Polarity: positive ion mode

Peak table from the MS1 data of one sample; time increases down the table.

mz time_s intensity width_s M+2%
524.515 878 1.2e1 6 -
144.982 879 1.9e1 6 -
590.558 879 1.4e1 8 -
536.527 879 1.3e1 5 -
624.640 879 1.2e1 6 -
113.962 879 1.2e1 5 -
380.339 879 1.0e1 5 -
602.546 879 7.1e0 4 -
592.585 879 2.0e1 7 -
538.530 879 1.9e1 9 -
576.552 879 1.7e1 5 -
257.264 879 1.0e1 4 -
558.508 880 1.1e1 7 -
101.964 880 9.1e0 6 -
607.587 880 7.1e0 3 -
548.527 881 1.6e1 3 -
494.482 881 2.7e1 3 -
552.547 881 2.1e1 11 -
526.540 881 1.1e1 4 -
401.290 882 1.1e1 4 -
464.429 882 8.9e0 5 -
505.461 882 7.1e0 7 -
186.980 882 4.2e1 5 -
101.011 882 1.5e1 6 -
138.982 882 1.4e1 3 -
680.679 882 6.1e0 4 -
223.989 883 2.9e1 3 -
620.623 883 1.9e1 7 -
496.484 883 1.7e1 5 -
102.125 883 8.1e0 4 -
141.983 883 5.1e1 3 -
313.278 883 4.5e1 6 -
270.095 883 3.0e1 8 -
566.569 883 1.5e1 4 -
182.192 883 1.1e1 3 -
165.989 884 1.7e1 11 -
704.722 884 9.1e0 4 -
313.920 884 1.6e1 10 -
338.339 884 1.1e1 4 -
114.018 884 1.1e1 7 -
443.345 884 1.0e1 6 -
553.569 884 9.1e0 6 -
245.884 885 3.7e1 5 -
505.252 885 2.5e1 8 -
554.578 885 1.5e1 6 -
542.574 885 1.1e1 5 -
156.994 885 8.2e0 4 -
497.485 885 7.9e0 3 -
649.666 885 7.1e0 4 -
448.267 886 1.8e1 7 -
117.964 886 1.0e1 2 -
537.186 886 6.1e0 6 -
578.568 886 2.5e1 3 -
590.581 886 1.8e1 6 -
556.464 886 9.1e0 4 -
562.533 887 1.6e1 3 -
609.609 887 1.0e1 4 -
545.458 887 6.1e0 4 -
604.576 887 1.5e1 9 -
271.096 887 1.4e1 5 -
556.569 887 9.4e0 5 -
467.266 888 2.2e1 9 -
595.605 888 1.9e1 4 -
244.887 888 1.7e1 5 -
619.607 888 1.1e1 6 -
522.505 888 3.0e1 5 -
576.554 888 2.1e1 6 -
313.276 889 4.9e1 5 -
165.986 889 2.5e1 5 -
562.541 889 1.8e1 7 -
113.963 889 1.3e1 6 -
125.972 889 1.3e1 4 -
592.587 889 2.4e1 9 -
676.689 889 1.4e1 4 -
282.275 890 1.6e1 4 -
674.656 890 1.5e1 4 -
101.508 890 1.4e1 10 -
506.472 890 2.5e1 4 -
540.546 890 2.4e1 2 -
244.890 890 2.4e1 5 -
578.556 890 2.2e1 6 -
534.499 890 2.1e1 5 -
658.639 890 1.5e1 6 -
101.007 890 1.4e1 6 -
609.629 890 1.0e1 3 -
579.583 890 1.0e1 7 -
448.251 891 2.1e1 6 -
688.675 891 1.2e1 4 -
145.955 891 4.1e1 11 -
535.495 891 1.4e1 7 -
614.552 891 1.4e1 4 -
302.976 891 1.1e1 4 -
508.485 892 2.7e1 5 -
156.990 892 1.7e1 5 -
182.190 892 1.3e1 7 -
586.513 892 1.3e1 5 -
520.491 892 2.7e1 11 -
592.575 892 2.6e1 8 -
380.343 892 1.3e1 6 -
454.439 892 1.2e1 5 -
484.495 892 1.2e1 5 -
506.257 892 1.1e1 4 -
661.621 892 9.1e0 7 -
282.281 893 2.5e1 6 -
256.918 893 2.0e1 4 -
178.991 893 9.1e0 3 -
182.965 893 5.1e1 10 -
536.511 893 3.3e1 3 -
223.991 893 3.2e1 4 -
656.601 893 1.4e1 4 -
553.547 893 1.4e1 3 -
314.265 893 1.2e1 4 -
464.426 893 1.2e1 5 -
457.356 893 1.1e1 4 -
581.592 894 1.3e1 6 -
113.516 894 9.0e0 3 -
338.341 894 1.5e1 7 -
511.510 894 1.4e1 4 -
558.503 895 1.6e1 8 -
543.196 895 1.5e1 4 -
623.639 895 1.2e1 3 -
523.518 895 1.1e1 5 -
576.553 896 2.3e1 3 -
590.572 896 2.2e1 4 -
560.531 896 2.1e1 5 -
284.914 896 4.7e1 11 -
524.511 896 3.3e1 9 -
548.519 896 2.9e1 8 -
114.019 896 2.0e1 6 -
113.965 896 1.8e1 5 -
566.571 897 2.5e1 7 -
602.559 897 1.7e1 3 -
705.683 897 8.1e0 4 -
466.437 897 2.0e1 3 -
338.347 897 1.9e1 6 -
684.649 897 1.2e1 5 -
632.619 898 2.0e1 14 -
642.564 898 1.8e1 4 -
495.477 898 1.7e1 5 -
644.613 898 1.7e1 5 -
341.907 898 1.2e1 4 -
284.912 899 4.6e1 16 -
606.594 899 2.4e1 11 -
103.952 899 1.1e1 4 -
102.093 899 1.0e1 7 -
532.490 899 2.5e1 4 -
484.509 899 1.6e1 2 -
158.962 899 1.0e1 3 -
445.305 899 1.0e1 8 -
706.729 899 7.1e0 5 -
508.483 900 3.2e1 2 -
270.095 900 2.0e1 4 -
521.491 900 1.6e1 5 -
380.338 900 1.4e1 5 -
183.957 900 1.1e1 3 -
603.567 900 1.0e1 3 -
576.561 900 3.1e1 5 -
453.786 900 2.9e1 5 -
117.962 900 2.3e1 6 -
661.659 900 1.4e1 4 -
241.889 901 3.2e1 10 -
256.913 901 2.6e1 7 -
537.524 901 2.0e1 8 -
577.554 901 1.6e1 4 -
552.560 901 4.2e1 5 -
596.623 901 2.4e1 4 -
498.508 901 2.2e1 6 -
588.559 901 2.0e1 4 -
480.458 901 1.8e1 5 -
553.550 901 1.7e1 2 -
506.251 901 1.3e1 5 -
688.654 901 1.2e1 6 -
554.571 902 3.1e1 5 -
590.562 902 2.6e1 4 -
113.518 902 1.8e1 18 -
313.911 902 1.7e1 5 -
642.600 902 1.7e1 4 -
679.690 902 1.2e1 4 -
188.981 902 9.1e0 4 -
447.250 902 5.3e1 7 -
510.504 902 3.3e1 6 -
608.615 902 2.8e1 5 -
572.516 902 1.7e1 9 -
481.437 902 1.2e1 4 -
354.931 902 9.1e0 5 -
520.485 903 2.8e1 9 -
138.981 903 2.8e1 12 -
664.674 903 1.8e1 4 -
540.197 903 1.3e1 3 -
442.442 903 1.2e1 8 -
634.625 903 3.1e1 4 -
146.981 903 2.7e1 4 -
494.473 903 2.6e1 5 -
593.572 903 1.5e1 5 -
509.487 903 1.4e1 5 -
550.536 904 3.5e1 9 -
650.660 904 2.7e1 5 -
547.523 904 1.5e1 7 -
466.437 904 1.5e1 6 -
565.558 904 1.4e1 3 -
